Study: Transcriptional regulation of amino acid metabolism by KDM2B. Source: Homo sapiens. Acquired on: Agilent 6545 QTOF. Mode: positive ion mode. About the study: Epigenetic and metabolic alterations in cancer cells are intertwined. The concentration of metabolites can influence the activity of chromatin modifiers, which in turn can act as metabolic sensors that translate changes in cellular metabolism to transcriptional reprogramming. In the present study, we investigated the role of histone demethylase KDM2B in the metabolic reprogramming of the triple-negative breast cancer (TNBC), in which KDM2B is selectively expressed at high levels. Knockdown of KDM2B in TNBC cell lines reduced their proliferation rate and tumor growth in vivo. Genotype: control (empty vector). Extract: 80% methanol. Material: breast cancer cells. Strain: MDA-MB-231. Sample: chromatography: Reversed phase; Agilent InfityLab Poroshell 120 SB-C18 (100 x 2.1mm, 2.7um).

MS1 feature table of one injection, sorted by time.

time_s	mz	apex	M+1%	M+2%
1042	600.4674	1.2e6	38	-
1042	255.2311	5.2e5	-	-
1042	292.2837	4.7e5	-	-
1042	400.4046	3.9e5	-	-
1042	125.0263	2.0e5	-	-
1042	644.4909	1.0e6	36	-
1042	555.4430	6.1e5	-	-
1042	275.2571	2.9e5	-	-
1042	158.0122	2.8e5	-	-
1042	269.2257	2.2e5	-	-
1043	732.5460	5.2e5	32	-
1043	388.3671	4.0e5	-	-
1043	466.4511	2.7e5	-	-
1043	384.3457	2.5e5	-	-
1044	189.1301	3.6e5	-	-
1044	906.5700	3.0e5	-	-
1044	490.4440	2.2e5	-	-
1044	213.1953	1.9e5	-	-
1044	299.2572	1.0e6	28	-
1044	269.2468	3.9e5	-	-
1044	486.4695	2.5e5	-	-
1044	776.5709	2.3e5	-	-
1045	432.4501	8.5e5	-	-
1045	281.2468	4.4e5	-	-
1045	396.4076	3.8e5	-	-
1045	527.3205	3.6e5	-	-
1045	450.4128	2.9e5	-	-
1045	232.1900	2.5e5	-	-
1046	116.1433	1.1e6	-	-
1046	130.1588	6.8e5	-	-
1046	571.5284	5.0e5	-	-
1046	169.0855	2.5e5	-	-
1046	780.7244	2.2e5	-	-
1046	198.1846	1.7e5	-	-
1046	522.4360	1.3e6	-	-
1046	533.4609	7.6e5	-	-
1046	129.9795	3.5e5	-	-
1046	160.9528	3.1e5	-	-
1046	397.4050	3.0e5	-	-
1046	285.2416	2.9e5	-	-
1046	602.5352	2.8e5	-	-
1046	583.4908	2.3e5	-	-
1046	117.9819	1.8e5	-	-
1047	121.0678	8.6e5	-	-
1047	722.5241	2.6e5	-	-
1047	286.2733	2.5e5	-	-
1047	575.5381	2.1e5	-	-
1047	516.4468	2.1e5	-	-
1048	388.3418	3.8e5	-	-
1048	375.3288	3.2e5	-	-
1048	158.0121	3.2e5	-	-
1048	275.1633	2.7e5	-	-
1048	131.0884	1.9e5	-	-
1048	479.3923	1.9e5	-	-
1048	469.4598	1.8e5	-	-
1048	466.4425	3.5e5	-	-
1049	386.3618	7.2e5	-	-
1049	344.2250	5.6e5	-	-
1049	131.9611	2.6e5	-	-
1049	442.3009	2.5e5	-	-
1049	269.2259	2.3e5	-	-
1049	113.0597	2.0e5	-	-
1050	828.8293	6.3e5	-	-
1050	554.1744	3.0e5	-	-
1050	349.1801	2.5e5	-	-
1050	319.9141	1.8e5	-	-
1050	496.3380	1.0e6	33	-
1050	492.4050	6.7e5	-	-
1050	426.4201	2.9e5	-	-
1050	475.4135	2.2e5	-	-
1051	441.2974	8.4e5	-	-
1051	136.9891	8.4e5	-	-
1051	109.0316	7.8e5	-	-
1051	280.2627	4.1e5	-	-
1051	639.5374	2.6e5	-	-
1051	953.8713	2.2e5	-	-
1051	841.8445	2.1e5	-	-
1051	383.3973	2.0e5	-	-
1052	120.9791	7.9e5	-	-
1052	449.3760	6.7e5	-	-
1052	572.4847	3.0e5	-	-
1052	811.7916	1.7e5	-	-
1052	482.3667	2.5e5	-	-
1052	468.3508	1.9e5	-	-
1053	325.3097	2.9e5	-	-
1053	951.8690	2.0e5	-	-
1053	642.4801	1.9e5	-	-
1054	425.4179	7.9e5	-	-
1054	403.2479	2.0e5	-	-
1055	118.1226	5.2e5	-	-
1055	396.4013	3.7e5	-	-
1055	672.4132	2.9e5	-	-
1055	536.4502	2.7e5	-	-
1055	493.4060	2.6e5	-	-
1056	639.1620	2.1e5	-	-
1056	634.3874	1.9e5	-	-
1056	516.4468	1.9e5	-	-
1057	353.2208	3.8e5	-	-
1057	348.3353	3.7e5	-	-
1057	129.9795	3.7e5	-	-
